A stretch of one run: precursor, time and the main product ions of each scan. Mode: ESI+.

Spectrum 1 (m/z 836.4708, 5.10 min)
129.069 = 27; 155.084 = 26; 169.102 = 26; 206.107 = 27; 221.132 = 28; 399.214 = 32; 639.298 = 41; 699.323 = 100; 700.326 = 40; 759.340 = 62

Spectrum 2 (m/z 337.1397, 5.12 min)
123.080 = 25; 165.163 = 22; 183.147 = 24; 195.970 = 23; 229.114 = 23; 244.121 = 25; 269.131 = 21; 286.192 = 29; 335.186 = 38; 335.222 = 100

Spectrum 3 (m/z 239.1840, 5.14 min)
97.105 = 6; 105.034 = 54; 149.131 = 6; 155.021 = 7; 158.018 = 7; 160.052 = 8; 163.076 = 100; 164.082 = 20; 185.095 = 7; 211.101 = 7

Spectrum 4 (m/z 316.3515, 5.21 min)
105.034 = 38; 106.085 = 11; 149.059 = 100; 150.063 = 21; 151.148 = 10; 177.163 = 12; 212.067 = 11; 213.093 = 11; 279.229 = 12; 281.208 = 17

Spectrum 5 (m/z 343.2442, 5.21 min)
105.033 = 49; 155.108 = 19; 163.074 = 100; 164.078 = 17; 171.105 = 15; 209.116 = 16; 209.158 = 21; 277.173 = 16; 308.298 = 15; 325.202 = 19

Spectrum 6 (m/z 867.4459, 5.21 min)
117.069 = 95; 125.059 = 69; 183.120 = 81; 193.100 = 83; 196.119 = 71; 198.111 = 67; 218.110 = 69; 247.146 = 74; 305.184 = 100; 453.166 = 69

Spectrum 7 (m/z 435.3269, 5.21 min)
119.083 = 100; 121.039 = 31; 135.080 = 27; 135.121 = 24; 204.165 = 27; 219.176 = 25; 227.097 = 26; 262.160 = 27; 294.082 = 23; 417.274 = 76

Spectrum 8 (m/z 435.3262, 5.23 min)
103.051 = 38; 107.085 = 54; 113.092 = 38; 119.082 = 88; 121.039 = 44; 165.145 = 39; 333.141 = 39; 356.138 = 43; 417.274 = 100; 433.253 = 46

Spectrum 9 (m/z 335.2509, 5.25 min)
109.104 = 22; 133.090 = 18; 135.103 = 18; 150.063 = 100; 150.987 = 19; 233.232 = 18; 235.093 = 18; 239.105 = 18; 280.229 = 45; 333.200 = 39

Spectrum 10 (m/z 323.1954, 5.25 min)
103.053 = 5; 133.061 = 8; 151.073 = 5; 176.083 = 6; 259.170 = 6; 287.154 = 5; 289.179 = 5; 308.298 = 7; 321.109 = 100; 321.204 = 24

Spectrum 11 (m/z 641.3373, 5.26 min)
95.085 = 67; 128.062 = 56; 143.089 = 98; 157.099 = 56; 199.148 = 100; 337.107 = 49; 402.198 = 52; 561.260 = 48; 638.425 = 52; 639.279 = 64

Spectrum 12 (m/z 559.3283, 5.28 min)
143.085 = 15; 143.105 = 16; 199.149 = 37; 200.151 = 15; 251.130 = 16; 259.168 = 100; 260.168 = 14; 319.188 = 20; 321.112 = 24; 503.342 = 14

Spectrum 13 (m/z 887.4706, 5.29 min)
227.064 = 36; 282.089 = 35; 288.116 = 39; 345.103 = 38; 500.274 = 36; 660.865 = 36; 699.883 = 38; 883.346 = 100; 884.346 = 36; 885.361 = 45

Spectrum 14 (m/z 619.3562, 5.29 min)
129.068 = 22; 143.086 = 16; 199.150 = 100; 259.169 = 92; 260.170 = 23; 319.188 = 38; 337.107 = 17; 499.256 = 16; 559.281 = 29; 617.356 = 23

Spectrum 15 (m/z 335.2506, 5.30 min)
106.036 = 28; 143.075 = 27; 149.060 = 71; 150.061 = 39; 195.097 = 30; 206.073 = 28; 258.107 = 33; 263.137 = 31; 294.238 = 38; 333.208 = 100

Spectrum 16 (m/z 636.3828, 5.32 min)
107.087 = 11; 199.147 = 58; 259.169 = 100; 260.173 = 28; 319.189 = 56; 320.193 = 16; 337.108 = 11; 499.252 = 18; 559.276 = 89; 560.278 = 35

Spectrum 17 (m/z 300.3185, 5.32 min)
125.099 = 3; 211.204 = 6; 252.267 = 17; 253.278 = 9; 258.248 = 4; 264.271 = 6; 265.265 = 5; 281.201 = 4; 282.279 = 100; 283.282 = 32

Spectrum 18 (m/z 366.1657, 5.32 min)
105.076 = 51; 207.179 = 53; 226.110 = 51; 241.019 = 53; 243.096 = 100; 247.066 = 60; 273.076 = 62; 286.097 = 58; 331.192 = 51; 346.264 = 56

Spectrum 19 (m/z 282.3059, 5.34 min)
106.034 = 64; 113.095 = 69; 184.125 = 67; 241.179 = 82; 247.129 = 64; 252.270 = 92; 253.269 = 77; 263.200 = 100; 264.108 = 74; 265.161 = 64

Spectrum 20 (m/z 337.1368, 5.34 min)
171.993 = 7; 189.131 = 7; 219.017 = 8; 221.191 = 7; 223.115 = 7; 237.157 = 7; 263.146 = 8; 277.163 = 9; 309.176 = 7; 335.218 = 100

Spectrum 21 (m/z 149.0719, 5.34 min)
105.034 = 100; 106.037 = 21; 108.930 = 10; 109.103 = 7; 123.082 = 11; 136.063 = 7; 141.058 = 10; 147.084 = 8

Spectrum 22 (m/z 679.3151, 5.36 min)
149.060 = 52; 337.107 = 58; 338.108 = 31; 362.328 = 12; 365.139 = 100; 366.137 = 58; 367.143 = 12; 451.316 = 13; 515.211 = 12; 520.257 = 12

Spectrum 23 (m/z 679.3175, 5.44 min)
297.211 = 5; 337.105 = 48; 338.111 = 14; 363.216 = 7; 365.135 = 100; 366.138 = 21; 367.138 = 10; 367.213 = 7; 557.343 = 5; 677.250 = 5

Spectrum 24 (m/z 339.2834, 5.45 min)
337.105 = 100; 337.234 = 3

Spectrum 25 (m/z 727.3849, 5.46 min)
105.071 = 50; 129.068 = 100; 141.073 = 50; 149.056 = 48; 153.090 = 45; 155.089 = 55; 171.118 = 72; 225.163 = 99; 226.167 = 57; 346.214 = 47

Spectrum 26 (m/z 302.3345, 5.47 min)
123.118 = 10; 127.110 = 8; 183.099 = 12; 229.082 = 11; 240.270 = 13; 254.285 = 11; 255.284 = 9; 266.287 = 25; 284.293 = 100; 285.297 = 41

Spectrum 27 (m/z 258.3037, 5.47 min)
91.055 = 22; 105.035 = 23; 131.080 = 22; 139.009 = 23; 163.075 = 100; 165.081 = 26; 195.047 = 22; 225.182 = 22; 239.127 = 23; 240.269 = 87

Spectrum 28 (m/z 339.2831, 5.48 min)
105.033 = 3; 129.093 = 3; 234.102 = 3; 293.205 = 5; 305.814 = 3; 321.176 = 3; 333.166 = 3; 337.104 = 100; 337.201 = 6; 337.239 = 4

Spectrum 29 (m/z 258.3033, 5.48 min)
117.109 = 22; 123.079 = 29; 133.097 = 23; 145.128 = 29; 163.075 = 100; 187.164 = 24; 223.129 = 23; 224.021 = 27; 227.148 = 27; 240.266 = 51

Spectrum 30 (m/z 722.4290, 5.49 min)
143.087 = 28; 225.164 = 35; 285.188 = 35; 345.205 = 73; 346.208 = 36; 405.220 = 19; 465.243 = 19; 645.307 = 100; 646.314 = 31; 647.308 = 21

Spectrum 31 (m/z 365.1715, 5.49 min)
154.929 = 64; 177.126 = 91; 274.167 = 61; 305.067 = 57; 305.100 = 57; 323.115 = 80; 331.264 = 57; 341.133 = 100; 347.319 = 66; 363.243 = 73

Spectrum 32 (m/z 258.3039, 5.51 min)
142.980 = 42; 163.074 = 100; 164.077 = 42; 167.044 = 44; 181.091 = 45; 181.129 = 42; 203.184 = 45; 226.127 = 44; 240.230 = 62; 240.287 = 44

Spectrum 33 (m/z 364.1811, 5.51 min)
105.033 = 42; 139.114 = 35; 153.071 = 45; 305.120 = 51; 323.113 = 98; 341.132 = 100; 348.246 = 51; 362.212 = 37; 362.239 = 38; 364.179 = 42

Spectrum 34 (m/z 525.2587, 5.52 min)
119.085 = 55; 133.088 = 53; 189.161 = 65; 196.134 = 53; 253.233 = 57; 289.146 = 100; 349.271 = 69; 411.938 = 55; 489.360 = 67; 491.366 = 76

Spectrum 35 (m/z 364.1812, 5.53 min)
105.035 = 58; 119.086 = 68; 121.101 = 100; 125.056 = 58; 135.117 = 60; 146.082 = 65; 155.067 = 58; 163.076 = 73; 256.980 = 63; 348.253 = 95

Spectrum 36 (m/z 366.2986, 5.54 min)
91.057 = 30; 97.065 = 30; 181.051 = 30; 231.139 = 33; 249.159 = 48; 267.161 = 47; 305.119 = 65; 348.253 = 100; 349.256 = 42; 364.168 = 31

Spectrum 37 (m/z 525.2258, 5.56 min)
107.084 = 52; 111.080 = 48; 125.094 = 50; 131.084 = 58; 133.095 = 52; 167.104 = 50; 199.150 = 56; 373.254 = 54; 375.291 = 50; 523.322 = 100

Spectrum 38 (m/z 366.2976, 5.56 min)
105.070 = 98; 113.065 = 67; 131.087 = 67; 199.142 = 58; 249.139 = 58; 268.163 = 76; 341.122 = 89; 348.253 = 100; 349.301 = 67; 364.246 = 73

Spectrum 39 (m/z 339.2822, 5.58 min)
131.091 = 4; 133.086 = 4; 167.108 = 4; 175.152 = 4; 277.215 = 4; 279.204 = 4; 326.149 = 4; 329.233 = 4; 337.105 = 100; 337.238 = 5

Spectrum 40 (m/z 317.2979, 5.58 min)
105.033 = 40; 123.115 = 12; 149.060 = 100; 150.062 = 26; 151.115 = 11; 153.125 = 11; 245.225 = 12; 253.249 = 22; 263.237 = 13; 281.248 = 22

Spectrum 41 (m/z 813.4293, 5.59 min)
129.068 = 62; 131.083 = 94; 133.103 = 83; 143.086 = 71; 167.085 = 70; 251.178 = 87; 252.183 = 83; 393.196 = 61; 453.239 = 100; 733.361 = 74

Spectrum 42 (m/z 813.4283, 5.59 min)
105.069 = 36; 119.085 = 44; 147.115 = 36; 155.084 = 37; 181.098 = 35; 251.179 = 100; 311.199 = 44; 432.252 = 36; 513.242 = 46; 732.348 = 45

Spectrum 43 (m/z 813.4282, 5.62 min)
91.054 = 37; 117.071 = 51; 131.084 = 39; 143.085 = 39; 183.118 = 32; 251.180 = 100; 311.202 = 36; 372.231 = 43; 573.265 = 35; 810.402 = 32

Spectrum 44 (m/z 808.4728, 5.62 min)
117.070 = 36; 167.089 = 24; 183.114 = 22; 251.178 = 48; 311.199 = 23; 431.243 = 30; 491.261 = 51; 731.347 = 100; 732.357 = 46; 733.357 = 27

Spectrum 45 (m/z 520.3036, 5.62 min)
105.033 = 27; 117.090 = 24; 149.021 = 15; 163.074 = 100; 164.078 = 10; 207.076 = 14; 221.119 = 14; 261.101 = 13; 265.104 = 11; 369.130 = 21

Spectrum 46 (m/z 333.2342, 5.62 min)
105.033 = 32; 126.090 = 3; 149.059 = 100; 150.063 = 13; 267.059 = 3; 279.226 = 3; 280.239 = 3; 293.214 = 3; 297.248 = 12; 316.204 = 3

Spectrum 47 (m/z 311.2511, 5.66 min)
105.068 = 12; 142.940 = 8; 211.133 = 12; 275.198 = 22; 276.202 = 9; 277.222 = 9; 279.148 = 8; 293.212 = 100; 294.214 = 28; 309.165 = 10

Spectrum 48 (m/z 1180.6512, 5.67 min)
131.087 = 43; 145.099 = 66; 247.150 = 55; 325.191 = 47; 443.251 = 51; 563.301 = 49; 825.367 = 82; 885.393 = 100; 945.409 = 78; 1005.434 = 69

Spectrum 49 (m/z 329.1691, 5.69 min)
105.034 = 35; 119.049 = 19; 135.087 = 13; 149.058 = 100; 163.074 = 23; 237.136 = 10; 247.206 = 16; 293.208 = 12; 294.218 = 12; 323.193 = 11

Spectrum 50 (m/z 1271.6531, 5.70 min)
469.265 = 41; 649.340 = 48; 1031.462 = 92; 1032.443 = 41; 1091.464 = 61; 1092.465 = 85; 1151.486 = 91; 1152.509 = 55; 1211.516 = 100; 1213.518 = 41

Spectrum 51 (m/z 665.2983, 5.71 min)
131.974 = 7; 199.130 = 7; 337.104 = 81; 338.109 = 15; 351.121 = 100; 352.026 = 7; 352.124 = 29; 493.148 = 7; 515.206 = 8; 663.418 = 14

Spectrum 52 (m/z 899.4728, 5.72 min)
117.069 = 90; 129.069 = 73; 141.069 = 69; 185.135 = 68; 195.116 = 84; 278.197 = 81; 337.217 = 100; 419.232 = 71; 539.255 = 82; 839.351 = 74

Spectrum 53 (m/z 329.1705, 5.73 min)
98.132 = 7; 105.033 = 27; 119.052 = 8; 149.059 = 100; 153.103 = 7; 163.076 = 9; 275.198 = 8; 279.138 = 7; 293.207 = 10; 294.215 = 10

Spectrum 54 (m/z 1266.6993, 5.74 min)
155.082 = 50; 219.117 = 56; 469.275 = 62; 529.297 = 47; 851.388 = 62; 1031.443 = 72; 1091.463 = 61; 1151.491 = 100; 1211.506 = 70; 1212.502 = 44

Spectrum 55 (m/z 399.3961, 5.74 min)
239.236 = 2; 296.294 = 100; 297.298 = 26; 298.300 = 5

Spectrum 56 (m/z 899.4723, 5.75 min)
117.070 = 67; 145.099 = 77; 159.116 = 60; 193.102 = 80; 210.134 = 64; 277.195 = 100; 337.215 = 74; 479.245 = 52; 539.262 = 60; 897.382 = 63

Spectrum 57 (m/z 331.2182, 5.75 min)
97.099 = 4; 105.033 = 19; 106.036 = 7; 149.060 = 100; 150.063 = 12; 204.174 = 4; 221.233 = 4; 223.118 = 4; 229.124 = 4; 247.104 = 4

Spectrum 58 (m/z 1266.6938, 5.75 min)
141.070 = 55; 207.115 = 44; 911.404 = 43; 971.420 = 73; 1031.437 = 80; 1091.473 = 62; 1092.471 = 51; 1151.489 = 77; 1211.512 = 100; 1212.522 = 73

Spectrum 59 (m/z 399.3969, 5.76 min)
96.993 = 2; 181.148 = 2; 296.295 = 100; 297.296 = 28; 380.663 = 2

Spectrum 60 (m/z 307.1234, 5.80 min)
105.034 = 14; 109.028 = 13; 153.091 = 19; 163.076 = 38; 165.090 = 20; 193.125 = 14; 245.192 = 20; 247.201 = 14; 263.200 = 26; 291.194 = 100

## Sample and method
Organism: Homo sapiens
Mass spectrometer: maXis
Preparation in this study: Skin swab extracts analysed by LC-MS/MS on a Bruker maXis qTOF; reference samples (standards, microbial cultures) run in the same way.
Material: skin swab
Data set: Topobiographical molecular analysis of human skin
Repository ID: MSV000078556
